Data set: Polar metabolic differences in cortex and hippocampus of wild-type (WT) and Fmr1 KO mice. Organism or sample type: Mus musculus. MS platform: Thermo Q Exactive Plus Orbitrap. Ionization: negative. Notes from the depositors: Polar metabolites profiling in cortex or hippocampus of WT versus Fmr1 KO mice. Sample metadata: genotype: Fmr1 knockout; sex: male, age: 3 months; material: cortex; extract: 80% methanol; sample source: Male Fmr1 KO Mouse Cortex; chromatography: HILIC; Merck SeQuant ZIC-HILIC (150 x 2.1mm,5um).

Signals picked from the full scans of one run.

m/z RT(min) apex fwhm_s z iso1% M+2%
100.039 11.60 3.8e4 70 - - -
338.049 11.63 1.2e5 24 1 13 14
272.089 11.65 7.5e4 33 - - -
308.072 11.65 6.8e4 128 - - -
388.945 11.65 3.9e4 16 - - -
444.070 11.65 3.8e4 16 - - -
121.028 11.67 3.0e5 29 1 10 -
458.949 11.67 4.2e4 17 - - -
360.971 11.70 1.5e5 20 - - -
168.990 11.70 1.3e5 16 - - -
416.966 11.70 3.5e4 19 - - -
464.098 11.74 1.2e5 16 1 20 -
194.946 11.74 8.9e4 63 - - -
405.135 11.74 7.6e4 15 1 20 -
340.993 11.74 3.9e4 19 - - -
223.001 11.74 3.8e4 17 - - -
159.984 11.77 1.0e5 16 - - -
241.012 11.77 7.7e4 16 1 6 -
134.035 11.77 6.9e4 7 - - -
418.955 11.80 1.0e5 22 - - -
174.946 11.82 2.5e5 102 - - -
342.960 11.82 1.1e5 16 - - -
80.964 11.82 7.5e4 9 - - -
312.891 11.82 6.5e4 43 - - -
321.982 11.82 5.2e4 17 - - -
440.937 11.82 4.7e4 16 - - -
166.065 11.82 3.3e4 39 - - -
107.035 11.84 2.9e5 15 - - -
163.062 11.84 9.2e4 6 - - -
148.051 11.84 9.0e4 13 - - -
121.051 11.84 8.2e4 6 - - -
105.045 11.84 6.1e4 7 - - -
92.024 11.84 5.5e4 13 - - -
150.066 11.84 5.5e4 7 - - -
81.044 11.84 4.0e4 13 - - -
132.056 11.87 1.9e5 15 - - -
390.116 11.87 1.8e5 17 1 20 -
159.113 11.87 1.1e5 23 - - -
130.040 11.87 9.3e4 6 - - -
120.055 11.87 8.9e4 15 - - -
91.029 11.87 8.9e4 12 - - -
157.051 11.87 7.4e4 4 - - -
118.040 11.87 6.9e4 6 - - -
136.050 11.87 6.6e4 6 - - -
110.035 11.87 4.3e4 16 - - -
176.941 11.87 4.1e4 60 - - -
86.023 11.87 3.3e4 31 - - -
304.061 11.89 1.7e5 19 1 11 -
87.007 11.91 1.3e5 7 - - -
89.026 11.91 3.5e4 6 - - -
254.991 11.94 1.7e5 16 - - -
565.934 11.96 3.8e4 17 - - -
523.988 11.99 6.8e4 19 - - -
120.995 11.99 5.3e4 15 - - -
248.023 12.01 1.5e5 19 - - -
254.913 12.01 8.5e4 53 - - -
601.010 12.01 4.9e4 20 - - -
314.880 12.01 3.4e4 35 - - -
641.931 12.02 3.8e4 22 - - -
543.951 12.04 3.3e5 20 1 31 18
204.033 12.04 1.3e5 23 - - -
134.864 12.04 4.2e4 34 - - -
402.995 12.04 3.6e4 19 - - -
641.941 12.04 3.5e4 7 - - -
143.107 12.06 2.7e5 23 - - -
107.035 12.06 2.0e5 12 - - -
543.969 12.06 9.6e4 19 - - -
148.051 12.06 8.8e4 7 - - -
136.051 12.06 5.5e4 7 - - -
581.032 12.06 5.0e4 16 - - -
92.024 12.06 4.7e4 7 - - -
150.066 12.06 3.7e4 7 - - -
559.933 12.06 3.4e4 13 - - -
271.473 12.08 8.4e4 16 - - -
126.055 12.08 5.6e4 32 - - -
206.163 12.13 3.3e4 89 - - -
121.028 12.16 2.9e5 34 - - -
134.046 12.16 1.6e5 79 - - -
234.913 12.16 1.4e5 54 - - -
132.867 12.18 7.3e4 36 - - -
386.034 12.18 4.8e4 16 1 11 -
224.915 12.21 3.9e4 26 - - -
252.924 12.23 9.7e4 51 - - -
158.943 12.23 6.6e4 63 - - -
328.059 12.25 7.2e4 228 - - -
294.029 12.25 4.7e4 16 - - -
118.040 12.25 4.4e4 6 - - -
192.919 12.25 4.2e4 25 - - -
134.035 12.25 3.9e4 6 - - -
122.035 12.25 3.9e4 6 - - -
485.199 12.28 5.6e4 18 1 32 -
74.989 12.28 3.3e4 219 - - -
196.928 12.30 4.6e4 51 - - -
162.959 12.30 3.8e4 16 - - -
124.006 12.33 2.7e5 7 - - -
323.146 12.33 1.1e5 20 - - -
216.928 12.33 9.7e4 106 - - -
136.948 12.33 5.6e4 67 - - -
220.899 12.33 3.9e4 48 - - -
188.939 12.33 3.7e4 15 - - -
118.950 12.35 7.0e4 74 - - -
152.926 12.35 4.6e4 58 - - -
160.892 12.35 3.9e4 25 - - -
166.065 12.35 3.2e4 15 - - -
237.871 12.38 1.1e5 48 - - -
236.870 12.38 5.5e4 40 - - -
124.006 12.40 2.9e5 7 - - -
240.871 12.40 1.9e5 26 - - -
234.872 12.40 9.7e4 37 - - -
198.917 12.40 4.7e4 65 - - -
103.039 12.40 3.8e4 162 - - -
242.873 12.40 6.9e4 28 - - -
109.039 12.42 3.3e5 7 - - -
132.056 12.42 2.6e5 6 - - -
83.024 12.42 2.4e5 6 - - -
145.051 12.42 2.1e5 6 - - -
148.051 12.42 1.9e5 6 - - -
122.035 12.42 1.6e5 6 - - -
131.035 12.42 1.5e5 4 - - -
134.035 12.42 1.4e5 6 - - -
130.040 12.42 1.4e5 6 - - -
121.051 12.42 1.3e5 7 - - -
163.062 12.42 1.3e5 6 - - -
136.051 12.42 1.2e5 6 - - -
157.051 12.42 1.2e5 6 - - -
120.056 12.42 1.2e5 7 - - -
118.040 12.42 1.2e5 6 - - -
105.045 12.42 1.1e5 6 - - -
92.024 12.42 1.0e5 7 - - -
175.062 12.42 9.8e4 4 - - -
133.051 12.42 9.6e4 4 - - -
147.067 12.42 9.3e4 6 - - -
107.024 12.42 8.4e4 6 - - -
150.066 12.42 8.1e4 7 - - -
124.050 12.42 7.2e4 7 - - -
110.035 12.42 7.1e4 6 - - -
189.003 12.42 7.1e4 17 - - -
81.044 12.42 6.6e4 9 - - -
189.077 12.42 6.2e4 13 - - -
186.078 12.42 6.1e4 4 - - -
175.043 12.42 6.1e4 70 - - -
95.024 12.42 5.9e4 6 - - -
173.046 12.42 5.7e4 4 - - -
149.046 12.42 5.4e4 6 - - -
162.066 12.42 5.4e4 7 - - -
137.035 12.42 5.4e4 7 - - -
93.008 12.42 4.9e4 7 - - -
144.056 12.42 4.8e4 4 - - -
161.045 12.42 4.7e4 23 - - -
114.018 12.42 4.2e4 128 - - -
125.035 12.42 4.1e4 6 - - -
86.023 12.42 3.7e4 19 - - -
110.023 12.45 1.9e5 9 - - -
238.870 12.45 1.3e5 29 - - -
286.057 12.45 6.9e4 20 - - -
239.871 12.45 5.6e4 42 - - -
78.966 12.45 5.2e4 213 - - -
162.892 12.45 4.7e4 32 - - -
126.055 12.45 3.4e4 17 - - -
130.086 12.47 2.7e5 31 - - -
111.008 12.50 3.0e5 6 - - -
173.117 12.50 3.7e4 57 - - -
110.023 12.52 3.4e5 4 - - -
124.006 12.52 3.2e5 15 - - -
533.174 12.52 9.0e4 22 1 32 -
230.151 12.55 1.4e5 20 - - -
201.113 12.55 3.9e4 181 - - -
447.942 12.55 3.4e4 17 - - -
162.957 12.57 4.3e4 32 - - -
152.071 12.57 3.6e4 57 - - -
265.057 12.57 2.0e5 27 - - -
111.008 12.59 3.3e5 6 1 8 -
216.051 12.59 1.7e5 17 - - -
284.041 12.59 1.4e5 16 - - -
219.066 12.59 4.5e4 23 - - -
135.044 12.59 3.9e4 80 - - -
159.527 12.62 7.8e4 15 - - -
196.061 12.62 7.8e4 19 - - -
244.167 12.62 6.0e4 19 - - -
358.019 12.62 5.3e4 13 - - -
203.088 12.62 5.1e4 30 - - -
424.036 12.62 4.0e4 15 - - -
462.004 12.62 9.2e4 16 - - -
440.022 12.62 8.7e4 17 1 15 -
241.054 12.64 1.3e5 16 - - -
364.026 12.64 8.3e4 17 - - -
128.526 12.64 3.5e4 7 - - -
88.039 12.67 3.4e5 10 - - -
185.090 12.67 1.0e5 25 - - -
172.061 12.67 6.6e4 19 - - -
483.986 12.67 3.8e4 17 - - -
89.020 12.67 3.3e4 42 - - -
121.028 12.69 3.1e5 26 - - -
319.064 12.69 2.6e5 25 - - -
146.045 12.69 1.4e5 78 - - -
287.039 12.69 5.2e4 29 - - -
162.957 12.69 5.1e4 15 - - -
175.062 12.74 4.7e4 4 - - -
162.066 12.74 3.3e4 6 - - -
313.186 12.76 2.1e5 28 - - -
385.016 12.76 3.3e4 31 - - -
143.107 12.79 2.7e5 28 - - -
132.029 12.79 1.3e5 100 - - -
209.009 12.79 8.9e4 28 - - -
199.097 12.79 3.6e4 210 - - -
165.018 12.81 1.2e5 38 - - -
194.939 12.84 3.5e4 29 - - -
131.081 12.88 1.1e5 6 - - -
224.915 12.91 3.8e4 22 - - -
162.959 12.93 5.5e4 19 - - -
130.086 12.96 2.2e5 13 - - -
107.035 12.98 3.2e5 7 - - -
143.107 12.98 2.4e5 10 - - -
132.056 12.98 2.2e5 9 - - -
145.051 12.98 1.5e5 7 - - -
83.024 12.98 1.3e5 7 - - -
148.051 12.98 1.1e5 7 - - -
122.035 12.98 1.1e5 6 - - -
134.035 12.98 9.5e4 7 - - -
120.056 12.98 9.4e4 9 - - -
136.051 12.98 9.1e4 9 - - -
121.051 12.98 8.6e4 9 - - -
130.040 12.98 8.6e4 9 - - -
171.067 12.98 8.4e4 9 - - -
131.035 12.98 8.1e4 6 - - -
157.051 12.98 7.6e4 9 - - -
105.045 12.98 7.1e4 7 - - -
150.066 12.98 7.1e4 14 - - -
133.051 12.98 6.5e4 10 - - -
92.024 12.98 6.3e4 10 - - -
107.024 12.98 6.0e4 6 - - -
162.066 12.98 4.9e4 10 - - -
144.056 12.98 4.4e4 6 - - -
198.078 12.98 4.4e4 6 - - -
172.062 12.98 4.3e4 6 - - -
93.008 12.98 4.2e4 9 - - -
124.050 12.98 3.9e4 20 - - -
341.192 12.98 3.8e4 21 - - -
189.077 12.98 3.8e4 9 - - -
188.939 12.98 3.6e4 22 - - -
146.071 12.98 3.5e4 19 - - -
201.077 12.98 3.3e4 19 - - -
216.089 12.98 3.2e4 9 - - -
121.028 13.01 2.9e5 15 - - -
153.066 13.01 6.4e4 25 - - -
119.024 13.01 3.6e4 6 - - -
129.091 13.05 1.9e5 17 - - -
94.992 13.05 1.1e5 93 - - -
90.970 13.08 1.7e5 57 - - -
130.086 13.08 1.7e5 7 - - -
112.050 13.10 4.0e5 9 - - -
110.035 13.13 4.7e4 13 - - -
86.023 13.13 3.4e4 12 - - -
293.063 13.15 2.0e5 26 - - -
154.061 13.15 8.2e4 99 - - -
131.034 13.15 6.8e4 10 - - -
147.067 13.15 5.7e4 6 - - -
175.062 13.15 4.6e4 10 - - -
187.062 13.15 4.3e4 6 - - -
186.078 13.15 4.0e4 10 - - -
133.040 13.15 4.0e4 4 - - -
137.035 13.15 3.7e4 30 - - -
337.027 13.15 3.3e4 32 - - -
235.079 13.17 1.2e5 29 1 10 -
271.081 13.17 6.2e4 22 - - -
143.107 13.20 2.7e5 10 - - -
156.077 13.20 1.4e5 26 - - -
391.180 13.20 5.7e4 20 - - -
369.198 13.22 2.9e5 18 - - -
521.328 13.22 4.2e4 10 1 26 -
211.060 13.22 4.0e4 28 - - -
253.077 13.23 3.5e4 25 - - -
195.086 13.25 3.6e5 26 - - -
174.107 13.25 2.9e5 25 - - -
175.024 13.25 2.2e5 157 - - -
174.101 13.25 7.3e4 23 - - -
347.216 13.25 5.2e4 16 1 19 -
489.158 13.25 3.8e4 19 - - -
124.006 13.27 2.9e5 20 - - -
178.059 13.27 2.3e5 29 - - -
315.045 13.27 5.9e4 30 1 7 -
213.084 13.27 5.4e4 28 - - -
370.202 13.27 4.4e4 17 - - -
173.110 13.27 3.4e4 13 - - -
130.086 13.32 2.5e5 14 - - -
87.007 13.32 1.1e5 64 - - -
258.157 13.32 5.9e4 29 - - -
229.062 13.32 5.0e4 23 - - -
88.039 13.34 3.3e5 42 - - -
232.924 13.34 2.2e5 210 - - -
121.028 13.37 2.9e5 20 - - -
134.046 13.37 1.4e5 130 - - -
145.051 13.37 9.9e4 23 - - -
131.035 13.37 7.6e4 9 - - -
130.040 13.37 7.1e4 16 - - -
122.035 13.37 6.9e4 17 - - -
133.051 13.37 5.7e4 16 - - -
301.051 13.37 5.0e4 32 - - -
186.078 13.37 4.9e4 10 - - -
175.062 13.37 3.7e4 6 - - -
449.105 13.40 3.3e4 17 - - -
130.086 13.42 2.3e5 34 - - -
166.053 13.44 2.9e5 205 - - -
90.970 13.44 1.7e5 7 - - -
145.061 13.44 5.9e4 90 - - -
149.046 13.44 3.9e4 6 - - -
110.999 13.44 3.6e4 134 - - -
160.051 13.44 3.5e4 15 - - -
131.035 13.46 6.9e4 4 - - -
210.931 13.46 3.8e4 41 - - -
96.976 13.51 9.8e4 266 - - -
118.040 13.51 7.8e4 17 - - -
92.024 13.51 6.8e4 19 - - -
107.043 13.51 5.5e4 9 - - -
147.067 13.51 4.9e4 17 - - -
107.024 13.51 4.8e4 7 - - -
140.071 13.51 3.3e4 165 - - -
162.959 13.54 6.9e4 15 - - -
187.061 13.54 4.0e4 12 - - -
220.899 13.54 3.6e4 19 - - -
121.028 13.56 3.1e5 98 - - -
124.006 13.61 2.3e5 13 - - -
198.917 13.63 3.6e4 32 - - -
143.107 13.66 2.4e5 10 - - -
129.091 13.66 2.0e5 23 - - -
173.117 13.66 4.1e4 89 - - -
286.912 13.66 3.7e4 76 - - -
147.067 13.66 3.5e4 7 - - -
90.026 13.68 1.5e5 146 - - -
187.119 13.73 6.4e4 23 - - -
213.143 13.73 3.3e4 36 - - -
235.953 13.76 3.6e4 76 - - -
129.091 13.83 1.9e5 12 - - -
198.923 13.83 3.3e4 80 - - -
189.077 13.85 3.8e4 10 - - -
166.053 13.88 3.1e5 39 - - -
121.040 13.88 2.3e5 48 - - -
411.090 13.88 3.8e4 131 - - -
143.107 13.93 2.7e5 13 - - -
160.051 13.93 4.2e4 12 - - -
107.024 13.93 4.1e4 9 - - -
124.050 13.93 3.9e4 10 - - -
310.902 13.93 3.5e4 66 - - -
143.107 14.00 2.9e5 6 1 10 -
187.061 14.00 3.3e4 16 - - -
130.086 14.02 1.6e5 10 - - -
674.830 14.02 7.3e4 3 - - -
639.153 14.02 4.1e4 4 - - -
714.466 14.02 3.6e4 6 - - -
114.932 14.05 7.2e4 19 - - -
674.717 14.08 3.7e4 7 - - -
107.035 14.10 2.8e5 18 - - -
143.107 14.10 2.6e5 6 - - -
118.040 14.10 8.5e4 10 - - -
131.034 14.10 8.5e4 13 - - -
639.206 14.10 7.7e4 6 - - -
157.051 14.10 7.1e4 20 - - -
674.773 14.10 6.4e4 6 - - -
189.077 14.10 5.1e4 4 - - -
152.926 14.10 4.2e4 93 - - -
202.073 14.10 4.2e4 4 - - -
90.970 14.12 2.2e5 48 - - -
254.982 14.12 4.9e4 23 - - -
674.885 14.12 3.9e4 8 - - -
639.259 14.12 3.8e4 13 - - -
675.052 14.12 3.8e4 3 - - -
674.940 14.12 3.7e4 7 - - -
639.417 14.15 4.0e4 7 - - -
578.376 14.17 4.0e4 3 - - -
639.312 14.17 4.0e4 12 - - -
578.233 14.17 3.7e4 3 - - -
78.958 14.19 3.8e5 6 - - -
162.960 14.19 1.1e5 38 - - -
527.865 14.19 4.8e4 4 - - -
607.294 14.19 3.2e4 5 - - -
88.039 14.22 3.9e5 151 - - -
130.086 14.22 2.4e5 13 1 6 -
109.039 14.24 2.3e5 20 - - -
107.035 14.27 2.5e5 6 - - -
131.035 14.27 5.1e4 9 - - -
74.992 14.29 9.5e4 179 - - -
196.928 14.29 4.8e4 136 - - -
166.053 14.32 3.6e5 26 - - -
116.927 14.37 2.3e5 15 - - -
90.970 14.37 2.1e5 25 - - -
130.086 14.37 1.8e5 10 - - -
639.259 14.37 4.3e4 6 - - -
160.051 14.37 3.6e4 6 - - -
107.035 14.39 2.0e5 7 - - -
131.034 14.39 5.8e4 9 - - -
146.035 14.39 3.4e4 6 - - -
143.107 14.41 2.5e5 9 - - -
169.085 14.41 3.3e4 22 - - -
208.934 14.44 8.3e4 152 - - -
313.931 14.44 4.1e4 165 - - -
233.924 14.44 4.1e4 28 - - -
143.107 14.49 2.5e5 6 - - -
129.091 14.51 1.8e5 10 - - -
130.086 14.51 1.7e5 26 - - -
96.976 14.51 9.1e4 121 - - -
